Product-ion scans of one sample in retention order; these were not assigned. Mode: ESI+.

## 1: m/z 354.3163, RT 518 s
strong (>30%): 184.074 264.270
medium (5-30%): 99.060 124.997 147.083 185.077 236.234 263.141 265.268
weak (<5%): 86.096 115.060 186.074 252.182

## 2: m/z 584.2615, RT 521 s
strong (>30%): 299.138
medium (5-30%): 286.130 300.141
weak (<5%): 211.087 227.116 269.102 271.107 271.140 287.132 584.262

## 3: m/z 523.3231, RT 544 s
strong (>30%): 184.074 435.271 523.323
medium (5-30%): 104.108 133.097 235.089 267.084 323.180 324.192 337.120 337.172 338.192 351.169 365.199 369.188 383.207 436.267 437.277

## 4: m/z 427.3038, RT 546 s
strong (>30%): 139.001
medium (5-30%): 111.007 140.004 157.012
weak (<5%): 141.009 158.012

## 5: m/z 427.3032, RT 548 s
strong (>30%): 139.001
medium (5-30%): 111.006 157.013
weak (<5%): 140.008

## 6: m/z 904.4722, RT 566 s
strong (>30%): 184.073 305.980
medium (5-30%): 284.000 303.985 306.980 602.247 904.476
weak (<5%): 122.032 146.983 184.041 185.073 284.989 289.997 601.530 603.223 603.251 743.451 802.543

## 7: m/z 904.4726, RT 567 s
strong (>30%): 305.979
medium (5-30%): 184.071 284.000 303.985 306.980 602.251 904.469
weak (<5%): 185.078 204.899 230.914 246.908 288.973 289.986 305.941 307.978 525.167 543.187 618.606

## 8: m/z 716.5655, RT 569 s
strong (>30%): 184.072 264.265
medium (5-30%): 252.269 265.273 282.276 518.488 519.493 536.504
weak (<5%): 124.995 185.076 253.271 265.252 506.493 537.501 577.518 698.556

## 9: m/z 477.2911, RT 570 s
strong (>30%): 253.043 309.102
medium (5-30%): 147.116 251.047 254.049 271.050 310.109 365.170 366.168
weak (<5%): 105.068 181.083 184.075 327.113 462.258

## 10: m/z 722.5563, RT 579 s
strong (>30%): 184.072 722.555
medium (5-30%): 185.073
weak (<5%): 104.103 105.069 164.008 274.092 361.271

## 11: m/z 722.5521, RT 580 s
strong (>30%): 184.072 722.556
weak (<5%): 145.061 185.070 186.078 264.268 361.281

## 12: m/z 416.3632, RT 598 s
strong (>30%): 151.075
medium (5-30%): 122.070 150.068 152.078 177.090 191.104 192.107 416.364
weak (<5%): 107.047 121.064 123.077 135.080 138.062 173.099 178.089 205.121

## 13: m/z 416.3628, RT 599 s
strong (>30%): 151.075
medium (5-30%): 123.080 150.066 152.079 163.076 164.080 177.091 191.104 205.119 416.366
weak (<5%): 95.086 111.044 119.085 124.084 135.082 137.057 163.118 192.107

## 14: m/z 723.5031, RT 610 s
strong (>30%): 383.205 723.505
medium (5-30%): 361.275 384.207 551.322 639.410
weak (<5%): 130.073 147.096 495.241 580.392

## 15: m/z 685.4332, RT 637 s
strong (>30%): 685.435
weak (<5%): 173.080

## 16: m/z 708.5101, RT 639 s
strong (>30%): 495.264 496.268 551.327 552.332 607.393 608.398 663.455
medium (5-30%): 439.199 440.217 497.274 553.340 664.456 665.460
weak (<5%): 551.228 553.290 608.330 609.403 705.498

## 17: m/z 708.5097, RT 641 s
strong (>30%): 495.266 551.327 552.332 607.388 608.389 663.447
medium (5-30%): 439.201 496.266 553.330 609.394 664.374 664.449
weak (<5%): 117.959 184.071 552.169 552.244 663.350 665.424

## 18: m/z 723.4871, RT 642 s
strong (>30%): 495.264 551.330 685.435
medium (5-30%): 439.204 496.270 552.328 607.391 608.398 663.457 664.463 686.381 686.436
weak (<5%): 495.155 667.513 685.303

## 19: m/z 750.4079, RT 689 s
strong (>30%): 709.383 710.381 711.381
medium (5-30%): 709.269 712.384
weak (<5%): 245.071 693.352 694.345

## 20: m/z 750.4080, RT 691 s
strong (>30%): 709.380 710.381 711.381
medium (5-30%): 693.342 712.385
weak (<5%): 653.323 694.349 713.379 750.412

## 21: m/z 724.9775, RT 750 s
strong (>30%): 701.962 703.960
medium (5-30%): 582.014 602.024 622.031 637.952 663.949 681.957 683.949 685.954 702.969 704.954 711.956 712.974 713.963 724.977
weak (<5%): 639.941 682.956

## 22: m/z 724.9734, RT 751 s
strong (>30%): 701.955 703.955
medium (5-30%): 582.017 602.004 602.032 622.025 681.948 683.942 684.948 685.937 702.953 704.961 711.948 713.955
weak (<5%): 599.929 619.947 643.928 724.980

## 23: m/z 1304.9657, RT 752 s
strong (>30%): 701.957 703.950
medium (5-30%): 683.947 685.936 702.961 704.958 711.955 1304.957
weak (<5%): 622.027 681.946 684.939 713.962

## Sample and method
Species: Homo sapiens
Mass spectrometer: maXis
Material: plasma
Dataset: S aureus infection biomarkers
